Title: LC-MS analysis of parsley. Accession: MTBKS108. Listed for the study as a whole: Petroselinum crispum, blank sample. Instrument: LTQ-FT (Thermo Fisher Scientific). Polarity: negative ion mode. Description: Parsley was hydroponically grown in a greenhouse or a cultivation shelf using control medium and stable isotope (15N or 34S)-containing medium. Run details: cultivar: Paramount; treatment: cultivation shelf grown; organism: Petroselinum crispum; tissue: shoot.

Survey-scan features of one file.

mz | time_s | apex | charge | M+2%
646.3160 | 4234 | 3.7e4 | 1 | 6
923.3125 | 4273 | 7.0e4 | 1 | 15
711.3360 | 4293 | 2.8e4 | 1 | 33
738.3547 | 4296 | 3.4e4 | 1 | 7
485.2758 | 4362 | 1.0e5 | 1 | -
1017.5657 | 4365 | 9.9e4 | 1 | 18
521.2526 | 4365 | 6.1e4 | 1 | 29
675.3596 | 4376 | 2.9e4 | 1 | -
507.2962 | 4381 | 2.6e4 | 1 | -
517.7199 | 4383 | 2.1e4 | - | -
519.2149 | 4383 | 2.1e4 | 1 | -
854.1452 | 4385 | 2.1e4 | 1 | -
562.9560 | 4385 | 2.1e4 | - | -
1060.2193 | 4388 | 4.8e4 | 1 | 31
843.1051 | 4388 | 2.7e4 | - | -
251.0714 | 4419 | 5.7e4 | - | -
474.2624 | 4422 | 3.9e4 | 1 | -
681.2966 | 4458 | 2.8e4 | 1 | 7
697.2279 | 4468 | 3.4e4 | 1 | 7
474.2623 | 4497 | 1.1e5 | 1 | 3
309.2069 | 4507 | 5.6e4 | 1 | -
639.2457 | 4507 | 3.1e4 | 1 | 6
677.3752 | 4549 | 3.7e4 | 1 | 6
309.2070 | 4552 | 2.7e4 | 1 | -
649.1406 | 4557 | 6.1e4 | 1 | 6
713.2593 | 4578 | 7.0e4 | 1 | 9
562.3146 | 4604 | 6.2e4 | 1 | 4
505.2804 | 4614 | 1.1e5 | 1 | 3
568.2761 | 4614 | 2.7e4 | 1 | 6
647.3278 | 4664 | 2.3e4 | 1 | 7
1482.7419 | 4706 | 2.4e4 | 3 | -
953.5628 | 4708 | 4.3e4 | 1 | 17
533.2965 | 4713 | 2.3e4 | 1 | -
311.2227 | 4726 | 4.9e4 | 1 | -
653.3751 | 4736 | 1.2e5 | 1 | 6
716.3701 | 4739 | 3.5e4 | 1 | 8
689.3515 | 4739 | 2.9e4 | 1 | 27
953.5635 | 4791 | 8.4e4 | 1 | 15
311.2227 | 4814 | 3.6e4 | 1 | -
631.3850 | 4822 | 2.5e4 | 1 | -
653.3750 | 4848 | 3.5e4 | 1 | 7
649.1404 | 4900 | 3.5e4 | 1 | 6
559.3119 | 4902 | 1.1e5 | 1 | 4
655.3693 | 4926 | 3.4e4 | 1 | 9
444.9726 | 4944 | 4.1e4 | - | -
449.2544 | 4946 | 2.4e4 | 1 | -
380.9765 | 4949 | 4.0e4 | 1 | -
494.2394 | 4949 | 3.2e4 | 1 | -
593.2729 | 4949 | 2.1e4 | 1 | -
950.5760 | 4958 | 4.8e4 | 1 | 16
1083.6641 | 4968 | 2.1e4 | 1 | 25
293.2120 | 4993 | 5.6e4 | 1 | -
520.2679 | 5026 | 4.5e4 | 1 | 2
487.2911 | 5034 | 3.0e4 | 1 | 4
741.4057 | 5045 | 7.7e4 | 1 | 8
905.5638 | 5052 | 8.1e4 | 1 | 10
971.6115 | 5063 | 3.9e4 | 1 | 13
504.3098 | 5075 | 3.8e4 | 1 | -
1083.6643 | 5078 | 8.3e4 | 1 | 18
875.4640 | 5114 | 3.7e4 | 1 | 14
841.4952 | 5122 | 4.9e4 | 1 | 10
875.4642 | 5163 | 3.5e4 | 1 | 13
485.2754 | 5168 | 6.9e4 | 1 | 3
478.2937 | 5203 | 3.7e4 | 1 | 2
561.3278 | 5211 | 2.3e4 | 1 | 5
295.2276 | 5240 | 4.5e4 | - | -
295.2277 | 5253 | 7.4e4 | 1 | -
869.3596 | 5353 | 4.4e4 | 1 | 13
823.3541 | 5353 | 4.2e4 | 1 | 13
705.3484 | 5358 | 3.3e4 | 1 | 8
392.2110 | 5371 | 7.7e4 | 1 | 5
537.3278 | 5387 | 4.1e4 | 1 | 3
753.4059 | 5427 | 4.9e4 | 1 | 8
494.9692 | 5456 | 8.7e4 | 1 | -
430.9733 | 5461 | 6.8e4 | 1 | -
869.4904 | 5477 | 2.6e4 | 1 | -
685.3795 | 5480 | 9.0e4 | 1 | 7
915.4958 | 5480 | 5.0e4 | 1 | 16
649.1407 | 5482 | 2.5e4 | 1 | 7
711.3956 | 5507 | 5.1e4 | 1 | -
697.3799 | 5510 | 2.1e4 | 1 | -
927.4960 | 5520 | 2.1e4 | 1 | 18
650.4033 | 5561 | 2.1e4 | 1 | 6
649.1406 | 5572 | 2.5e4 | 1 | 7
1035.6641 | 5598 | 2.5e4 | - | -
465.3070 | 5622 | 3.3e4 | 1 | -
566.3463 | 5627 | 2.4e4 | 1 | -
503.2782 | 5632 | 2.7e4 | 1 | 28
649.1408 | 5635 | 2.8e4 | 1 | 6
559.2913 | 5648 | 3.8e4 | 1 | 5
577.2690 | 5674 | 6.6e4 | 1 | 4
715.3826 | 5674 | 4.9e4 | 1 | 25
585.3066 | 5723 | 1.0e5 | 1 | 5
663.4259 | 5739 | 1.0e5 | 1 | 8
679.4060 | 5767 | 3.4e4 | 1 | 8
725.4115 | 5767 | 2.4e4 | 1 | 11
527.3225 | 5781 | 6.5e4 | 1 | 3
845.4849 | 5794 | 3.0e4 | 1 | 15
737.4113 | 5802 | 2.6e4 | 1 | 10
845.4844 | 5827 | 8.0e4 | 1 | 15
